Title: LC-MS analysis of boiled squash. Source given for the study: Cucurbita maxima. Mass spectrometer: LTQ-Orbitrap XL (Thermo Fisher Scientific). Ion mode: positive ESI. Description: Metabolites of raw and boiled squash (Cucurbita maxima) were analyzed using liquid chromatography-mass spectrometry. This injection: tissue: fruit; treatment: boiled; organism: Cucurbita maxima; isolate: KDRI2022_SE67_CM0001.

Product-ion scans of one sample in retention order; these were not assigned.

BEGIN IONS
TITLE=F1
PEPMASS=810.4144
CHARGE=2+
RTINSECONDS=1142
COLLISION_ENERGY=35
736.553 100
680.076 54
1164.525 21
788.076 16
737.453 14
666.060 14
722.555 12
1165.476 11
1065.381 9
1221.469 9
681.025 7
793.577 7
727.737 6
1222.501 6
1066.468 5
994.268 4
788.913 4
1166.516 3
308.203 3
671.301 3
723.456 3
456.189 2
END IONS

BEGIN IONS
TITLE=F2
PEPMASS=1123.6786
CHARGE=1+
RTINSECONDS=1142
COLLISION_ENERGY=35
1065.607 100
1105.568 25
994.538 8
1037.601 4
1095.543 3
863.419 3
1066.603 2
898.483 2
948.597 2
1061.701 2
END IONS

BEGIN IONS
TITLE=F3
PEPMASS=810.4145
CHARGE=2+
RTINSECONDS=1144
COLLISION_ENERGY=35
736.353 100
737.036 67
679.788 46
680.528 45
1164.510 31
788.183 28
1165.481 17
1221.505 13
665.902 13
1065.350 12
723.103 12
722.343 12
666.558 11
793.232 10
1222.541 8
727.844 8
1066.359 6
994.356 6
308.233 5
1166.421 5
794.044 5
456.236 4
END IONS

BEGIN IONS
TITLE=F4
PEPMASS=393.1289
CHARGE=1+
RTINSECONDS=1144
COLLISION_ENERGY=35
213.083 100
231.036 61
375.097 30
300.140 4
216.078 1
END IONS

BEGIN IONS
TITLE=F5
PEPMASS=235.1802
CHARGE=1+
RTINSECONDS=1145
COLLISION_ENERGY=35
86.034 100
87.098 5
END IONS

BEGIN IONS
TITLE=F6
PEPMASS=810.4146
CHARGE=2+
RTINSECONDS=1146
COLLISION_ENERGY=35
736.362 100
737.028 89
680.513 53
679.772 50
1164.463 35
788.124 24
722.667 21
1165.473 19
665.920 16
1221.496 15
1065.410 14
666.613 11
1222.537 10
727.777 10
994.350 7
1066.458 7
1166.522 6
793.396 6
792.794 6
788.939 6
794.031 5
308.171 5
END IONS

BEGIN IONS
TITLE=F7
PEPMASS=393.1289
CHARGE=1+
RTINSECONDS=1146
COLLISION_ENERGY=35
213.056 100
231.076 60
375.037 31
300.159 2
216.160 1
END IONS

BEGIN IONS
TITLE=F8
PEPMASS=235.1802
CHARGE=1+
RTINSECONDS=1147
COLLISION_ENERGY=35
86.060 100
87.058 5
END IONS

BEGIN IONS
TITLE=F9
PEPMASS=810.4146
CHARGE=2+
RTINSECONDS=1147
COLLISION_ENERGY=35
736.334 100
680.036 87
737.054 81
1164.453 31
666.081 23
788.014 21
722.606 20
1165.497 17
1065.410 14
1221.572 13
793.473 11
680.929 11
727.688 9
1222.533 8
994.404 7
1166.517 6
788.928 6
1066.440 5
308.194 4
456.192 4
792.824 3
723.528 3
END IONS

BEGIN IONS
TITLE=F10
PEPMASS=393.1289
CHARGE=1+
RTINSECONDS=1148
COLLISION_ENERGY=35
213.107 100
231.063 57
375.240 23
300.266 4
228.014 2
149.072 2
216.175 1
END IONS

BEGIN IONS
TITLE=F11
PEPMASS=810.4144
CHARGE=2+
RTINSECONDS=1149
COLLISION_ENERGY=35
736.297 100
737.022 96
679.763 54
680.496 53
1164.473 34
722.649 26
1165.566 20
787.846 16
665.853 16
788.600 15
1221.474 14
1065.372 14
666.566 13
793.152 12
1222.512 9
794.017 8
1066.539 7
994.414 7
727.682 7
995.379 5
1166.621 5
308.172 5
END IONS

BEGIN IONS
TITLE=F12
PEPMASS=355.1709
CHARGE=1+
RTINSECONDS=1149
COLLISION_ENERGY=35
175.880 100
132.161 30
166.173 14
120.122 7
346.321 7
331.662 5
309.960 5
336.415 4
193.024 3
167.080 3
335.279 2
237.192 1
END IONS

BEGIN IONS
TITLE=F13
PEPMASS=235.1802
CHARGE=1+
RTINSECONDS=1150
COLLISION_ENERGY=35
86.021 100
87.065 5
END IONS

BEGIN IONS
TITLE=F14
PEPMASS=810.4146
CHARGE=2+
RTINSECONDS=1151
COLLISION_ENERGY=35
736.552 100
679.786 34
680.473 27
1164.479 20
1165.572 13
737.405 12
722.588 12
787.838 11
788.575 11
665.808 9
1221.451 8
1065.371 8
793.117 8
666.520 8
1222.582 7
727.679 5
994.357 5
793.929 4
1066.428 3
1166.654 3
308.253 3
723.465 3
END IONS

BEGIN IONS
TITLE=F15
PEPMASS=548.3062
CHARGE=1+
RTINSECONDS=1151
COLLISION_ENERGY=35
536.356 100
451.765 61
499.047 36
521.551 27
499.980 27
446.039 22
526.210 21
526.904 19
387.723 18
491.400 17
523.239 17
468.508 16
501.164 15
368.136 14
538.530 14
509.245 14
503.405 14
237.250 14
504.829 13
537.370 13
474.409 12
476.494 12
END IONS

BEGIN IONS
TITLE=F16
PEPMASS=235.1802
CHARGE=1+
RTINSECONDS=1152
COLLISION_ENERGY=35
86.026 100
87.185 6
END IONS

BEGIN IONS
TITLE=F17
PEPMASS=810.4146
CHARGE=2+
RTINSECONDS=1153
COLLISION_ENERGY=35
736.333 100
737.049 70
679.815 58
680.581 38
788.060 30
1164.427 27
666.001 22
722.632 21
1165.476 18
1221.409 14
1065.429 14
793.578 9
1222.524 8
1066.518 7
727.706 6
994.416 6
789.034 5
1166.493 5
308.278 4
792.787 4
671.097 3
538.360 3
END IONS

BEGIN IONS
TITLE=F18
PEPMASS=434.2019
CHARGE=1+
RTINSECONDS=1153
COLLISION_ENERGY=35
268.744 100
267.876 63
254.806 62
303.193 47
254.167 32
416.151 29
371.271 19
415.445 19
416.828 18
308.843 16
372.202 12
289.311 11
227.074 10
265.731 10
271.193 10
388.428 8
106.983 8
272.967 8
272.189 8
370.304 7
352.969 6
237.003 6
END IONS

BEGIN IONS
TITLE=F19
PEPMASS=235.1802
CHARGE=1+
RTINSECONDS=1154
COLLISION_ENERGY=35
86.029 100
87.141 6
END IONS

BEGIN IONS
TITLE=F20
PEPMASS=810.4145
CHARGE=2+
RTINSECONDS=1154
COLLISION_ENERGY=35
736.425 100
737.074 56
679.791 42
680.475 39
1164.478 30
666.178 21
722.591 17
1165.524 16
787.835 14
1221.510 13
788.594 12
1065.403 11
793.101 9
1222.476 8
728.167 7
994.312 5
1066.450 5
1166.463 5
723.462 5
794.048 5
308.192 4
995.373 3
END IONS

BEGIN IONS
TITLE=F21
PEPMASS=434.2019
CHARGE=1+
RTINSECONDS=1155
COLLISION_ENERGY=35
308.908 100
107.012 76
253.135 67
371.286 52
265.872 50
253.787 40
271.191 38
303.240 38
164.086 31
308.243 30
227.081 28
264.916 24
353.304 22
128.960 21
273.119 20
289.307 20
209.211 18
237.006 17
180.203 15
310.984 15
414.314 15
165.007 13
END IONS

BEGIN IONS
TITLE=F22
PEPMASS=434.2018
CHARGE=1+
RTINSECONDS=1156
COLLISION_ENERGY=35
268.283 100
303.154 22
416.022 8
308.987 7
107.068 5
272.878 4
390.259 3
416.888 3
252.967 2
285.768 2
271.114 2
164.119 2
414.669 2
129.087 2
285.039 1
308.160 1
272.189 1
263.897 1
252.125 1
294.153 1
375.210 1
END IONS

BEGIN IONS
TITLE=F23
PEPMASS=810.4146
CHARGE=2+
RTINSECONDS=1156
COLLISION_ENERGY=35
736.464 100
679.963 56
1164.420 23
665.954 15
722.561 14
787.804 13
1065.411 11
1221.531 10
801.664 7
788.455 7
1165.516 7
994.375 6
793.564 5
792.813 4
1222.641 3
538.170 3
1066.437 3
456.264 3
727.382 2
728.001 2
1358.749 2
679.174 2
END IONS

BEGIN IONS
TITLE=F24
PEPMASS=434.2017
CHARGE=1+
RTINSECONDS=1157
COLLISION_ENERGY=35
267.740 100
267.106 94
416.389 58
309.060 54
107.036 54
303.153 40
272.806 31
308.370 27
265.872 26
252.714 24
163.990 18
415.109 13
285.701 12
271.019 12
390.024 12
264.834 9
128.931 9
272.142 8
164.821 8
310.972 7
147.057 5
284.744 5
END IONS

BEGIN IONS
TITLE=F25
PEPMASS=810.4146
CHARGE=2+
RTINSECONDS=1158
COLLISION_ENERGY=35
736.439 100
679.752 44
1164.469 20
788.038 19
722.526 16
665.903 11
1065.370 11
1221.588 10
680.413 10
801.596 8
1165.529 7
727.610 7
793.590 4
792.868 4
1222.527 4
994.356 4
666.536 3
1066.436 3
308.134 2
1163.868 2
1358.462 2
780.443 2
END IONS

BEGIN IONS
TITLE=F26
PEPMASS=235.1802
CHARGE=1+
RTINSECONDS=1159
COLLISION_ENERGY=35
86.056 100
87.140 6
END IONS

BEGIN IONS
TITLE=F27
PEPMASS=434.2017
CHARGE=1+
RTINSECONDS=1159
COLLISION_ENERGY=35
267.181 100
308.952 80
107.098 51
285.711 24
266.242 24
272.956 23
303.275 23
390.153 16
415.055 13
272.170 12
164.097 10
307.697 10
415.754 9
251.228 9
310.891 9
128.969 8
146.933 6
262.070 6
249.141 6
290.688 5
263.025 5
261.163 5
END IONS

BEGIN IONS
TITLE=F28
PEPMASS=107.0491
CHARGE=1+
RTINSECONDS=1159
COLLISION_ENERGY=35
78.995 100
88.022 84
85.073 69
89.107 53
86.080 30
71.073 9
END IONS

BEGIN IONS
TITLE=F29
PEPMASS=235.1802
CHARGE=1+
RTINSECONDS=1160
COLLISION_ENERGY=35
86.058 100
87.061 4
END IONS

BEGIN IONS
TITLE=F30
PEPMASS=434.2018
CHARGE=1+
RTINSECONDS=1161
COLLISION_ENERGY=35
268.121 100
268.836 42
308.891 21
107.111 16
416.924 12
416.110 10
272.892 9
128.994 5
267.263 5
415.143 4
390.199 4
272.024 3
164.898 3
164.078 3
307.977 3
285.774 2
271.249 1
287.862 1
374.105 1
260.061 1
303.129 1
389.423 1
END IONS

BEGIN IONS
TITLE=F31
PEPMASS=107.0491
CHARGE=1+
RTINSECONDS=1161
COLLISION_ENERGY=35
60.060 100
88.035 40
79.071 16
71.055 7
80.113 7
80.909 3
61.050 3
71.915 2
END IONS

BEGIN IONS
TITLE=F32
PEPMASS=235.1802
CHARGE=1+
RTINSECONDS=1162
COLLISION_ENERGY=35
86.035 100
87.152 6
END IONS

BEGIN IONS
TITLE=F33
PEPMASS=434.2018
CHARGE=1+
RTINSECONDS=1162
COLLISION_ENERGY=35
268.319 100
308.911 10
416.796 7
107.040 7
267.303 4
415.986 4
425.298 3
389.756 3
285.222 3
390.387 3
415.182 3
164.888 2
368.261 2
286.087 2
249.213 2
310.939 2
164.096 2
307.989 2
146.096 1
270.799 1
146.899 1
276.862 1
END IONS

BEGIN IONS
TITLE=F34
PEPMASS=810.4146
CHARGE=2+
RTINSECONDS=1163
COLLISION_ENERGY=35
736.432 100
679.912 55
1164.496 22
665.957 15
722.543 14
787.852 13
1221.453 12
1065.421 11
801.654 5
994.362 5
1165.648 5
793.471 5
788.478 4
728.041 4
1222.606 4
792.839 4
1066.536 3
308.186 3
538.255 2
1358.551 2
456.259 2
555.300 1
END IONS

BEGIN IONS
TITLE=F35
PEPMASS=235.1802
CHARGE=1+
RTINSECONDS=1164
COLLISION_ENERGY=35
85.997 100
87.040 5
END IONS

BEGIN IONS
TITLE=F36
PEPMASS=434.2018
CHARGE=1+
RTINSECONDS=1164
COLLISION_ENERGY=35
390.089 100
309.115 80
267.001 76
253.798 76
416.046 64
415.083 60
253.075 60
308.324 52
106.990 48
416.739 45
272.822 38
371.263 37
266.071 34
271.176 34
248.981 32
272.074 24
373.303 22
209.061 20
424.933 19
175.094 19
265.020 18
285.221 17
END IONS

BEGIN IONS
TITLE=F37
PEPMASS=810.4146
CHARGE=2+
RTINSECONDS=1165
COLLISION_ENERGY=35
736.467 100
679.783 43
1164.557 20
788.042 17
722.625 15
666.040 12
680.422 12
1221.415 11
1065.418 10
801.599 6
1165.514 6
793.605 5
994.376 5
727.798 5
792.803 4
1222.600 4
308.164 3
1066.592 2
439.191 2
1136.555 2
456.232 2
1163.851 2
END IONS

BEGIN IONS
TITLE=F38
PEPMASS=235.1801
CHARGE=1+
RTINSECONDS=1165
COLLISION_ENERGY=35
86.014 100
87.140 5
END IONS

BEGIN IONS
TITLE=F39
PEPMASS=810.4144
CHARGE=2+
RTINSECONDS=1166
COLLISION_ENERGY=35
736.338 100
737.044 80
680.523 48
679.785 47
1164.492 26
788.096 24
666.074 20
722.721 20
1165.493 17
1221.487 12
1065.431 12
793.167 11
1222.537 9
727.660 8
793.985 8
789.072 7
1066.490 7
994.456 7
1166.546 6
666.967 5
308.163 4
456.262 4
END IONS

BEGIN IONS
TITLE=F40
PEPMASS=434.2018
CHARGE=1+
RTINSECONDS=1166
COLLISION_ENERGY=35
371.094 100
416.165 90
209.092 74
253.743 67
415.490 51
309.031 47
422.044 45
191.172 45
408.086 43
373.110 37
353.025 37
372.336 34
163.952 31
272.146 26
227.185 24
107.137 22
266.232 21
418.749 18
272.991 18
219.270 15
388.455 14
417.161 14
END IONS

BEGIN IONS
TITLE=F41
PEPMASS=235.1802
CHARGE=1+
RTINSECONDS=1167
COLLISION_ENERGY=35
86.049 100
87.050 5
END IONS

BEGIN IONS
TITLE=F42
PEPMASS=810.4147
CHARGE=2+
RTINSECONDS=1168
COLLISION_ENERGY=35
736.509 100
679.860 36
680.522 25
1164.474 18
666.088 14
737.447 14
722.609 13
1165.512 11
788.565 9
1221.477 8
1065.456 8
787.889 8
793.213 6
1222.526 5
1066.437 5
994.365 4
727.749 4
794.123 3
667.065 3
1166.580 3
308.280 2
681.625 2
END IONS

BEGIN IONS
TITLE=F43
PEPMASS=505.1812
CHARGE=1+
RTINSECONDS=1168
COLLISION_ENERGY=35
181.053 100
199.086 63
154.014 15
487.118 4
443.094 2
433.243 2
179.133 1
END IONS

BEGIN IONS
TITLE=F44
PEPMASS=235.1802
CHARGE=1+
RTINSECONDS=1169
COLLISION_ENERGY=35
86.028 100
87.137 4
END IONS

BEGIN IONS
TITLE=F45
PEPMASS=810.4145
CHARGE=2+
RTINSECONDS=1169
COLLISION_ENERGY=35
736.707 100
680.029 53
1164.505 20
666.107 15
736.040 12
1165.468 11
787.851 11
1065.396 9
788.563 8
1221.451 8
722.447 8
680.988 8
723.119 7
793.229 6
1222.484 6
727.626 5
1066.433 5
994.385 4
794.082 4
1166.590 3
308.198 3
1223.513 2
END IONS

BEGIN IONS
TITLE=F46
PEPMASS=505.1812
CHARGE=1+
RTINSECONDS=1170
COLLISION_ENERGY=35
181.064 100
199.069 68
154.111 14
487.242 4
433.205 3
443.184 3
179.178 1
445.096 1
END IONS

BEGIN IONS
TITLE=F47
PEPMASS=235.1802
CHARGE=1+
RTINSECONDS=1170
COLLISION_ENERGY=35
86.040 100
87.127 5
END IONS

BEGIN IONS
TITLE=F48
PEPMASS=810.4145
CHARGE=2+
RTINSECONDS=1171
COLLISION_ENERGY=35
736.565 100
680.028 49
1164.525 20
788.130 18
666.035 14
722.681 13
737.506 11
1165.498 10
681.012 9
1221.483 9
1065.406 8
793.357 5
1222.515 5
735.823 5
1066.425 5
727.626 4
994.316 4
794.112 3
1166.460 3
728.528 3
308.188 3
723.553 3
END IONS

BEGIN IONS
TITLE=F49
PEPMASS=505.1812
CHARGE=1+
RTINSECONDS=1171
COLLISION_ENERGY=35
181.062 100
199.089 68
154.103 13
433.220 5
487.236 4
443.108 2
END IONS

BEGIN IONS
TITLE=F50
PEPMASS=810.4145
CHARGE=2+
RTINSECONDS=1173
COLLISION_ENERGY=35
736.533 100
680.200 58
1164.411 21
788.108 18
737.447 17
722.688 14
1165.512 12
1221.524 9
665.868 9
1065.534 9
666.603 7
793.122 7
1222.530 6
994.375 5
727.720 5
679.432 4
793.938 4
1066.526 3
1166.500 3
728.595 3
723.535 2
308.190 2
END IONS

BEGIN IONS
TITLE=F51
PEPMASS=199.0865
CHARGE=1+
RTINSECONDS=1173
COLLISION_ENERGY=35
181.110 100
74.059 2
END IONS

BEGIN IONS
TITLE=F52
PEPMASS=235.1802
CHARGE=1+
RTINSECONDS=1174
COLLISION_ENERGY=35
86.018 100
87.141 5
END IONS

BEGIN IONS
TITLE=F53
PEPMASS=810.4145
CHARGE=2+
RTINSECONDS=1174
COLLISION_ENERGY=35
736.338 100
737.038 77
679.740 47
680.519 42
1164.519 35
788.064 26
722.684 24
666.264 21
1165.511 18
1065.448 15
1221.520 13
1222.571 9
793.481 9
994.408 7
1066.472 7
728.167 7
1166.463 6
308.254 5
788.952 5
792.674 4
439.089 4
671.552 4
END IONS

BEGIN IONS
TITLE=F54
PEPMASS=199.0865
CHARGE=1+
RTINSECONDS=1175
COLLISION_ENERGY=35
181.045 100
74.070 5
100.116 2
158.089 1
END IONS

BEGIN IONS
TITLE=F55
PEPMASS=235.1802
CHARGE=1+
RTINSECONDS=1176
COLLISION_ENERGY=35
86.011 100
87.131 5
END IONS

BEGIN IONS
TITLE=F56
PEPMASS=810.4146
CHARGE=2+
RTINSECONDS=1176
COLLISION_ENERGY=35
736.356 100
737.047 86
680.057 83
1164.517 30
722.662 24
788.050 23
666.079 23
1165.608 20
1221.490 14
1065.396 12
681.006 12
1222.483 11
793.118 10
728.142 9
1066.443 8
788.910 7
308.223 6
994.425 5
793.923 5
667.025 5
723.687 4
1223.536 4
END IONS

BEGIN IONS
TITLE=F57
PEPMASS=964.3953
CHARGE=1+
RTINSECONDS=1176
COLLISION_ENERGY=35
818.172 100
689.199 24
817.510 18
656.254 14
835.112 14
527.187 12
671.276 12
509.229 10
910.247 9
946.058 6
491.348 4
288.936 3
800.388 3
889.251 2
638.297 2
748.169 2
743.311 2
860.182 2
653.048 1
END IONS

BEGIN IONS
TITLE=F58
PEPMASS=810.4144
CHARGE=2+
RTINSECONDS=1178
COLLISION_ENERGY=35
736.399 100
737.052 74
679.876 47
680.597 40
1164.453 29
788.329 24
666.170 20
722.587 20
1165.514 15
1065.532 11
1221.639 10
793.244 9
1222.513 9
727.674 8
1066.438 6
994.430 6
1166.559 5
794.074 5
456.259 3
666.989 3
308.177 3
995.488 3
END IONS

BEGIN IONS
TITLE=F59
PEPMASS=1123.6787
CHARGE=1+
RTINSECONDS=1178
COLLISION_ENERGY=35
1065.589 100
1105.619 24
994.528 7
1037.626 4
1095.588 4
863.403 3
1066.652 2
898.574 2
1061.709 1
948.607 1
END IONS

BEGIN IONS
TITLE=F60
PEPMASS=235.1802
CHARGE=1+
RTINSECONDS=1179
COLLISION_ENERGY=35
86.054 100
87.126 6
END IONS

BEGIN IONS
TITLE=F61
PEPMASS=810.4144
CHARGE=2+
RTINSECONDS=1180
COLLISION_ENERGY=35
736.279 100
737.006 88
679.762 54
680.388 37
1164.439 32
787.859 19
1165.482 17
788.539 16
665.832 15
722.407 15
1221.500 14
1065.422 13
666.557 11
681.042 11
723.107 10
1222.546 9
727.645 7
994.314 6
792.794 6
794.130 6
1066.482 5
995.431 5
END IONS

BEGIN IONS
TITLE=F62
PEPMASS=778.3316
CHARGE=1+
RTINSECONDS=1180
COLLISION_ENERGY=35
632.078 100
470.197 42
760.139 22
614.227 15
452.287 13
724.244 6
331.254 5
741.830 5
616.122 5
598.217 4
285.200 4
232.033 3
580.155 2
313.184 2
434.061 2
715.877 2
268.153 1
287.050 1
406.143 1
698.306 1
END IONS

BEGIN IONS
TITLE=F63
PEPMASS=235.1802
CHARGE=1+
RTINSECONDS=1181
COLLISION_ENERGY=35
86.022 100
87.087 6
END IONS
